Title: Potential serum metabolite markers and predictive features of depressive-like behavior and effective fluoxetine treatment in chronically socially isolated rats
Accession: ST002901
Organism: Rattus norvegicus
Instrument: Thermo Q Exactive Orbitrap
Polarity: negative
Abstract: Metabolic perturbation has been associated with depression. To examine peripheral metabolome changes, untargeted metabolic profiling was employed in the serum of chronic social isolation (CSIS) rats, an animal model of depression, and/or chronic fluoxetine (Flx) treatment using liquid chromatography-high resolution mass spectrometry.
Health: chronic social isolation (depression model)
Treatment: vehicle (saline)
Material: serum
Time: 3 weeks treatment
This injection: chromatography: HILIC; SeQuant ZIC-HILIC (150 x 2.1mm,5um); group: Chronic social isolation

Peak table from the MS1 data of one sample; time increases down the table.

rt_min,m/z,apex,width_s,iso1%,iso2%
5.24,102.021,1.2e4,24,-,-
5.24,99.046,1.2e4,77,-,-
5.24,343.095,1.0e4,20,-,-
5.24,187.062,1.0e4,57,-,-
5.24,183.042,1.0e4,34,-,-
5.24,99.010,8.9e3,44,-,-
5.24,138.861,8.9e3,84,-,-
5.29,122.977,1.6e5,67,-,-
5.29,411.108,5.3e4,20,-,-
5.29,421.136,3.8e4,17,-,-
5.29,325.184,3.3e4,70,32,-
5.29,263.077,2.8e4,30,-,-
5.29,269.990,2.6e4,17,-,-
5.29,339.200,2.4e4,43,-,-
5.29,413.105,1.9e4,17,-,-
5.29,168.016,1.6e4,27,-,-
5.29,171.833,1.3e4,23,-,-
5.29,234.067,1.3e4,13,-,-
5.29,242.971,1.2e4,13,-,-
5.29,262.075,9.7e3,20,-,-
5.29,162.941,9.1e3,27,-,-
5.29,230.067,8.6e3,30,-,-
5.35,119.948,8.3e4,44,-,-
5.35,438.127,4.1e4,17,-,-
5.35,234.008,3.2e4,17,-,-
5.35,121.945,2.8e4,40,-,-
5.35,539.286,1.8e4,20,-,-
5.35,143.866,1.3e4,34,-,-
5.35,343.140,1.2e4,20,-,-
5.35,353.200,1.2e4,47,-,-
5.35,417.177,1.1e4,37,-,-
5.35,191.057,8.9e3,20,-,-
5.35,323.060,8.1e3,17,-,-
5.41,86.000,3.3e5,86,-,-
5.41,277.002,2.6e5,20,10,-
5.41,129.057,1.8e5,13,-,-
5.41,133.052,7.2e4,140,-,-
5.41,429.082,7.0e4,13,-,-
5.41,456.072,5.3e4,17,-,-
5.41,92.929,4.7e4,47,-,-
5.41,93.010,4.3e4,47,-,-
5.41,99.927,4.1e4,114,-,-
5.41,187.862,3.9e4,40,-,-
5.41,94.926,3.2e4,37,-,-
5.41,337.039,3.1e4,23,-,-
5.41,206.050,2.9e4,27,-,-
5.41,169.835,2.7e4,27,-,-
5.41,141.869,2.7e4,37,-,-
5.41,431.142,2.1e4,13,-,-
5.41,293.110,2.0e4,13,-,-
5.41,201.023,2.0e4,20,-,-
5.41,255.088,1.5e4,40,-,-
5.41,297.153,1.2e4,84,-,-
5.41,359.135,1.2e4,77,-,-
5.41,145.042,1.2e4,20,-,-
5.41,154.997,9.8e3,44,-,-
5.41,123.010,9.5e3,24,-,-
5.41,85.005,9.3e3,23,-,-
5.41,138.972,9.1e3,67,-,-
5.41,214.881,8.5e3,20,-,-
5.46,472.066,2.0e5,17,22,-
5.46,230.115,1.8e5,20,9,-
5.46,375.130,1.8e5,20,17,-
5.46,160.843,1.0e5,33,-,-
5.46,419.095,9.5e4,20,21,-
5.46,178.881,5.7e4,37,-,-
5.46,148.042,4.6e4,20,-,-
5.46,521.072,4.4e4,13,-,-
5.46,197.046,3.3e4,20,-,-
5.46,341.079,2.9e4,20,-,-
5.46,309.174,2.8e4,57,-,-
5.46,367.045,2.6e4,20,-,-
5.46,167.838,2.3e4,30,-,-
5.46,329.045,2.3e4,30,-,-
5.46,82.030,2.3e4,30,-,-
5.46,255.822,2.2e4,43,-,-
5.46,291.098,2.2e4,17,-,-
5.46,307.969,2.0e4,20,-,-
5.46,480.126,1.7e4,13,-,-
5.46,357.075,1.6e4,17,-,-
5.46,336.998,1.3e4,13,-,-
5.46,144.961,9.2e3,54,-,-
5.46,124.973,9.0e3,20,-,-
5.46,548.377,9.0e3,17,-,-
5.46,98.908,9.0e3,74,-,-
5.46,76.516,8.8e3,13,-,-
5.52,349.089,3.4e5,20,14,-
5.52,467.061,3.4e5,17,17,-
5.52,111.021,2.5e5,20,6,-
5.52,110.026,2.3e5,17,-,-
5.52,331.078,1.6e5,17,14,-
5.52,487.131,1.2e5,13,-,-
5.52,152.036,1.1e5,17,-,-
5.52,200.057,1.1e5,17,-,-
5.52,363.104,1.1e5,20,13,-
5.52,140.037,9.4e4,20,-,-
5.52,406.963,7.7e4,20,-,-
5.52,122.026,7.7e4,20,-,-
5.52,404.966,7.6e4,20,-,-
5.52,523.108,6.5e4,17,-,-
